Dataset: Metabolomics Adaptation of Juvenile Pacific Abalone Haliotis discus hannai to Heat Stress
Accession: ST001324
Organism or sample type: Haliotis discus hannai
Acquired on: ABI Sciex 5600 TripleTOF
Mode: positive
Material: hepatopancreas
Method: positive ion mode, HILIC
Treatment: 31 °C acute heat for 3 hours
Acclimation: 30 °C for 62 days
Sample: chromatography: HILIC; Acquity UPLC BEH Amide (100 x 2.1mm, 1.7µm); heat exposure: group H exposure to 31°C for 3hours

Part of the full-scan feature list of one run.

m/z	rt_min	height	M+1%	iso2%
272.225	0.42	8.6e3	-	-
380.374	0.42	3.8e3	29	-
158.171	0.42	3.6e3	-	-
447.388	0.42	3.4e3	-	-
118.916	0.42	3.0e3	-	-
195.144	0.42	2.9e3	-	-
241.179	0.42	2.9e3	-	-
408.407	0.42	2.6e3	23	-
363.345	0.42	2.6e3	-	-
309.258	0.42	2.5e3	-	-
228.203	0.44	1.6e4	-	-
100.947	0.44	1.2e4	-	-
102.140	0.44	7.0e3	11	-
438.419	0.44	4.1e3	30	-
452.437	0.44	3.0e3	-	-
453.387	0.45	1.4e4	-	-
231.195	0.45	1.1e4	-	-
424.403	0.45	4.2e3	31	-
482.449	0.45	4.2e3	29	-
118.099	0.45	3.8e3	-	-
229.179	0.45	3.8e3	16	-
116.920	0.45	3.1e3	-	-
526.478	0.45	2.8e3	34	-
328.291	0.45	2.7e3	-	-
107.098	0.45	2.5e3	-	-
170.172	0.46	5.7e3	-	-
265.030	0.46	4.8e3	-	-
468.432	0.46	4.4e3	24	-
251.211	0.46	4.3e3	-	-
355.228	0.46	3.8e3	-	-
214.166	0.46	3.6e3	-	-
151.113	0.46	2.6e3	-	-
128.085	0.47	2.7e4	7	-
167.097	0.47	4.9e3	9	-
209.186	0.47	4.0e3	-	-
237.182	0.47	3.3e3	-	-
163.150	0.47	2.7e3	-	-
610.239	0.48	1.6e4	56	43
684.263	0.48	8.4e3	66	58
102.945	0.48	7.9e3	-	-
758.286	0.48	5.3e3	67	60
512.461	0.48	3.2e3	30	-
832.310	0.48	3.2e3	78	75
640.409	0.52	9.0e3	-	-
327.007	0.52	5.1e3	-	-
329.003	0.52	4.5e3	-	-
568.424	0.54	1.6e4	48	-
273.184	0.54	2.6e3	-	-
247.241	0.55	2.4e4	-	-
255.172	0.55	1.7e4	-	-
623.405	0.55	1.7e4	51	-
681.409	0.55	1.6e4	-	-
563.386	0.55	1.2e4	-	-
644.424	0.55	1.1e4	-	-
471.287	0.55	8.1e3	-	-
185.114	0.55	5.9e3	-	-
142.121	0.55	4.8e3	-	-
156.137	0.55	4.3e3	-	-
189.125	0.55	3.4e3	-	-
477.299	0.55	2.9e3	-	-
730.428	0.55	2.5e3	-	-
217.106	0.56	2.7e4	10	-
435.286	0.56	1.8e4	25	-
245.224	0.56	1.8e4	-	-
609.268	0.56	1.7e4	-	-
405.298	0.56	1.6e4	-	-
598.396	0.56	1.3e4	-	-
438.376	0.56	1.2e4	18	-
547.231	0.56	1.1e4	-	-
597.389	0.56	1.1e4	-	-
272.195	0.56	9.7e3	-	-
313.273	0.56	7.9e3	-	-
452.394	0.56	7.1e3	-	-
153.090	0.56	6.5e3	-	-
357.299	0.56	6.4e3	-	-
158.152	0.56	6.3e3	-	-
608.285	0.56	5.9e3	-	-
229.152	0.56	4.9e3	-	-
673.408	0.56	4.8e3	-	-
409.273	0.56	4.5e3	-	-
691.416	0.56	4.4e3	-	-
363.310	0.56	4.1e3	-	-
137.131	0.56	4.1e3	-	-
241.153	0.56	4.1e3	-	-
199.150	0.56	4.0e3	-	-
323.220	0.56	3.4e3	-	-
209.164	0.56	3.3e3	-	-
447.344	0.56	3.3e3	-	-
121.100	0.56	3.1e3	-	-
428.301	0.56	3.1e3	-	-
173.080	0.56	2.7e3	-	-
655.395	0.56	2.6e3	-	-
375.250	0.57	2.6e4	-	-
531.236	0.57	1.8e4	-	-
633.412	0.57	1.5e4	33	-
373.235	0.57	1.3e4	-	-
333.204	0.57	1.1e4	29	-
261.221	0.57	8.4e3	-	-
355.282	0.57	7.9e3	-	-
548.237	0.57	7.2e3	-	-
424.363	0.57	6.9e3	-	-
225.147	0.57	5.0e3	-	-
341.209	0.57	4.6e3	-	-
276.231	0.57	3.8e3	-	-
536.266	0.57	3.7e3	-	-
214.142	0.57	3.3e3	-	-
133.099	0.57	3.2e3	-	-
314.242	0.57	3.1e3	-	-
315.194	0.57	2.8e3	-	-
580.387	0.57	2.6e3	-	-
161.095	0.57	2.5e3	-	-
349.235	0.59	2.2e4	-	-
300.288	0.59	2.1e4	-	-
347.221	0.59	1.8e4	22	-
412.248	0.59	1.1e4	-	-
289.179	0.59	8.1e3	-	-
496.416	0.59	5.5e3	29	-
690.440	0.59	4.9e3	-	-
579.378	0.59	4.2e3	-	-
328.257	0.59	3.7e3	-	-
219.173	0.59	2.9e3	-	-
325.236	0.60	1.4e4	-	-
482.403	0.60	1.2e4	27	-
311.140	0.60	1.2e4	-	-
468.386	0.60	1.1e4	-	-
437.189	0.60	1.1e4	-	-
242.209	0.60	9.9e3	-	-
639.279	0.60	9.7e3	57	-
367.245	0.60	8.4e3	-	-
211.168	0.60	5.9e3	-	-
193.157	0.60	5.1e3	-	-
175.147	0.60	5.0e3	-	-
409.160	0.61	2.1e4	-	-
93.069	0.61	3.8e3	-	-
570.268	0.61	3.3e3	-	-
151.095	0.61	3.3e3	-	-
589.238	0.61	2.9e3	-	-
583.252	0.62	1.9e4	48	15
364.250	0.62	1.7e4	-	-
214.179	0.62	1.6e4	-	-
451.283	0.62	1.5e4	32	-
602.427	0.62	1.4e4	33	-
526.426	0.62	1.1e4	35	-
512.414	0.62	1.1e4	-	-
223.132	0.62	8.6e3	-	-
163.110	0.62	7.6e3	-	-
558.416	0.62	7.2e3	-	-
396.278	0.62	6.5e3	-	-
372.285	0.62	6.4e3	-	-
540.445	0.62	6.1e3	-	-
144.080	0.62	3.7e3	-	-
650.410	0.62	3.1e3	-	-
441.340	0.62	3.0e3	-	-
647.387	0.62	3.0e3	-	-
361.235	0.62	2.8e3	-	-
686.197	0.62	2.8e3	54	-
615.401	0.63	1.9e4	-	-
393.261	0.63	1.8e4	-	-
200.163	0.63	1.2e4	-	-
411.273	0.63	1.1e4	-	-
108.080	0.63	1.1e4	-	-
500.376	0.63	8.7e3	-	-
269.174	0.63	7.0e3	-	-
257.173	0.63	7.0e3	-	-
639.399	0.63	6.1e3	-	-
563.387	0.63	5.8e3	-	-
335.220	0.63	2.6e3	-	-
358.268	0.64	1.6e4	-	-
141.053	0.64	1.3e4	-	-
556.438	0.64	1.3e4	-	-
693.435	0.64	1.1e4	-	-
179.106	0.64	1.0e4	-	-
442.334	0.64	1.0e4	-	-
570.453	0.64	9.6e3	42	-
273.184	0.64	9.6e3	-	-
501.283	0.64	7.6e3	-	-
417.265	0.64	6.8e3	-	-
391.247	0.64	5.6e3	-	-
81.069	0.64	2.7e3	-	-
195.121	0.64	2.5e3	-	-
675.421	0.65	2.1e4	43	-
155.105	0.65	1.8e4	-	-
172.131	0.65	1.6e4	-	-
261.158	0.65	1.5e4	-	-
614.481	0.65	1.4e4	-	-
294.240	0.65	1.4e4	-	-
109.099	0.65	1.2e4	-	-
413.287	0.65	1.1e4	-	-
103.053	0.65	1.1e4	-	-
344.251	0.65	1.0e4	-	-
385.234	0.65	7.8e3	-	-
288.252	0.65	7.7e3	-	-
186.147	0.65	7.5e3	-	-
631.396	0.65	6.9e3	66	-
563.226	0.65	6.3e3	-	-
649.408	0.65	6.1e3	-	-
169.121	0.65	5.4e3	-	-
469.289	0.65	4.7e3	-	-
579.222	0.65	4.5e3	-	-
312.251	0.65	4.2e3	-	-
389.231	0.65	4.1e3	-	-
398.267	0.65	3.4e3	-	-
465.263	0.65	2.5e3	-	-
219.110	0.67	2.5e4	-	-
80.048	0.67	1.4e4	-	-
620.433	0.67	9.8e3	33	-
274.273	0.67	9.2e3	-	-
278.105	0.67	7.7e3	-	-
160.074	0.67	7.6e3	-	-
598.280	0.67	7.5e3	-	-
623.247	0.67	7.2e3	59	-
722.529	0.67	6.8e3	-	-
365.230	0.67	6.7e3	-	-
642.287	0.67	6.6e3	49	-
409.257	0.67	5.2e3	-	-
292.226	0.67	4.9e3	-	-
580.252	0.67	4.4e3	-	-
405.224	0.67	4.1e3	-	-
564.232	0.67	4.1e3	-	-
281.049	0.67	4.1e3	-	-
345.204	0.67	3.8e3	-	-
672.522	0.67	3.7e3	-	-
407.240	0.67	3.7e3	-	-
363.215	0.67	3.6e3	-	-
126.020	0.67	3.3e3	-	-
305.173	0.67	3.1e3	-	-
640.272	0.67	2.8e3	-	-
638.258	0.67	2.8e3	-	-
207.137	0.67	2.6e3	-	-
420.257	0.68	1.8e4	28	-
229.142	0.68	1.2e4	-	-
319.073	0.68	7.7e3	-	-
154.042	0.69	1.6e4	-	-
247.143	0.69	1.3e4	-	-
644.492	0.69	6.5e3	-	-
367.246	0.69	6.0e3	-	-
323.183	0.69	5.1e3	-	-
249.156	0.69	4.8e3	-	-
325.199	0.69	3.4e3	-	-
664.459	0.69	3.3e3	-	-
181.120	0.70	1.8e4	-	-
374.125	0.70	1.0e4	-	-
374.232	0.70	9.9e3	-	-
311.256	0.70	4.8e3	-	-
156.137	0.70	2.7e3	-	-
500.305	0.72	2.6e4	-	-
334.178	0.72	2.4e4	-	-
347.227	0.72	1.3e4	-	-
597.279	0.72	1.3e4	-	-
429.305	0.72	1.3e4	28	12
183.090	0.72	1.1e4	-	-
272.196	0.72	1.0e4	-	-
378.263	0.72	8.3e3	-	-
426.298	0.72	5.8e3	-	-
643.272	0.72	5.5e3	-	-
193.142	0.72	4.0e3	-	-
130.064	0.73	2.4e4	11	-
175.086	0.73	1.6e4	-	-
463.289	0.73	1.4e4	-	-
169.075	0.73	1.2e4	-	-
582.269	0.73	8.4e3	-	-
561.212	0.73	7.3e3	-	-
599.249	0.73	6.9e3	-	-
139.085	0.73	3.4e3	-	-
572.265	0.73	3.4e3	-	-
590.275	0.73	3.2e3	-	-
641.258	0.73	3.2e3	-	-
619.397	0.73	3.0e3	-	-
706.284	0.73	2.8e3	-	-
236.162	0.73	2.7e3	-	-
276.134	0.74	2.5e4	-	-
292.189	0.74	8.3e3	-	-
91.053	0.74	8.0e3	-	-
225.120	0.74	4.1e3	-	-
148.038	0.74	3.7e3	-	-
283.205	0.75	1.1e4	-	-
266.173	0.75	8.5e3	-	-
438.197	0.75	5.8e3	-	-
326.207	0.75	4.5e3	-	-
270.204	0.75	3.6e3	-	-
226.142	0.75	3.1e3	-	-
99.079	0.75	3.0e3	-	-
153.126	0.75	2.5e3	-	-
290.149	0.76	2.0e4	-	-
605.236	0.76	9.8e3	-	-
401.275	0.76	8.6e3	-	-
202.127	0.76	8.6e3	-	-
340.256	0.76	5.4e3	-	-
463.290	0.78	2.0e4	-	-
380.217	0.78	1.8e4	27	-
180.100	0.78	1.6e4	-	-
349.199	0.78	1.4e4	-	-
415.291	0.78	1.4e4	27	-
114.090	0.78	1.3e4	-	-
350.206	0.78	1.3e4	-	-
493.302	0.78	8.7e3	-	-
603.225	0.78	7.9e3	-	-
315.194	0.78	7.5e3	-	-
376.221	0.78	5.9e3	-	-
331.189	0.78	5.3e3	-	-
597.394	0.78	4.8e3	-	-
651.422	0.78	4.0e3	-	-
159.115	0.78	3.7e3	-	-
164.073	0.79	2.0e4	-	-
308.160	0.79	1.3e4	-	-
335.219	0.79	9.3e3	-	-
333.206	0.79	8.8e3	-	-
609.269	0.79	7.8e3	-	-
584.256	0.79	7.2e3	-	-
369.261	0.79	6.6e3	-	-
348.190	0.79	6.6e3	-	-
479.283	0.79	6.2e3	-	-
390.237	0.79	6.0e3	-	-
152.070	0.79	5.3e3	-	-
644.272	0.79	5.3e3	-	-
284.080	0.79	4.3e3	-	-
129.101	0.80	1.9e4	-	-
187.107	0.80	1.6e4	-	-
170.152	0.80	1.5e4	-	-
334.175	0.80	1.3e4	-	-
486.325	0.80	1.2e4	-	-
364.185	0.80	1.0e4	-	-
421.243	0.80	8.2e3	-	-
391.246	0.80	7.7e3	-	-
520.311	0.80	7.5e3	-	-
375.250	0.80	6.0e3	-	-
451.254	0.80	5.2e3	-	-
640.276	0.80	4.5e3	-	-
168.137	0.80	4.3e3	-	-
96.043	0.80	3.5e3	-	-
665.402	0.80	3.0e3	-	-
423.233	0.80	3.0e3	-	-
294.142	0.81	2.5e4	-	-
373.243	0.81	2.0e4	-	-
90.054	0.81	2.0e4	-	-
102.127	0.81	1.9e4	-	-
184.132	0.81	7.2e3	-	-
167.077	0.81	6.2e3	-	-
455.224	0.81	5.4e3	-	-
214.143	0.81	4.8e3	-	-
441.342	0.81	3.9e3	-	-
475.323	0.81	3.7e3	-	-
241.153	0.81	3.4e3	-	-
280.162	0.81	3.4e3	-	-
124.085	0.82	1.9e4	-	-
425.214	0.82	1.1e4	-	-
165.100	0.82	7.7e3	-	-
293.158	0.82	5.8e3	-	-
359.226	0.82	5.7e3	-	-
386.075	0.82	3.5e3	-	-
462.291	0.82	2.7e3	-	-
417.234	0.84	2.1e4	30	-
346.332	0.84	5.9e3	-	-
83.059	0.84	2.7e3	-	-
260.158	0.85	2.3e4	-	-
668.519	0.85	6.4e3	-	-
320.162	0.85	5.1e3	-	-
242.186	0.86	1.7e4	-	-
383.160	0.86	8.6e3	23	-
427.291	0.86	8.1e3	37	-
291.144	0.86	4.9e3	-	-
120.065	0.87	1.6e4	-	-
118.087	0.87	4.3e3	-	-
775.552	0.87	4.2e3	-	-
539.162	0.87	4.0e3	-	-
758.219	0.87	3.8e3	61	61
309.225	0.87	3.7e3	-	-
267.135	0.87	3.0e3	-	-
732.426	0.87	3.0e3	-	-
1178.483	0.87	2.9e3	-	-
531.237	0.87	2.8e3	-	-
663.450	0.87	2.5e3	47	-
314.207	0.88	1.4e4	-	-
540.280	0.88	6.1e3	26	-
685.201	0.88	5.5e3	-	-
107.085	0.88	4.5e3	-	-
413.236	0.89	2.5e4	24	-
139.086	0.89	7.5e3	-	-
612.180	0.89	7.0e3	48	-
196.096	0.89	6.2e3	-	-
524.268	0.89	4.8e3	-	-
212.127	0.89	4.1e3	-	-
391.282	0.89	3.5e3	-	-
547.342	0.90	7.3e3	-	-
221.091	0.90	3.9e3	-	-
104.929	0.90	3.8e3	-	-
193.096	0.90	3.1e3	-	-
313.272	0.90	2.9e3	-	-
321.241	0.91	7.9e3	-	-
299.200	0.91	3.6e3	-	-
332.219	0.92	7.7e3	-	-
324.154	0.92	7.1e3	-	-
538.162	0.93	9.1e3	-	-
332.222	0.93	5.3e3	-	-
288.289	0.93	4.8e3	-	-
235.106	0.93	4.0e3	-	-
513.270	0.93	2.7e3	-	-
308.159	0.95	1.5e4	-	-
515.286	0.95	3.3e3	50	-
334.142	0.97	1.5e4	-	-
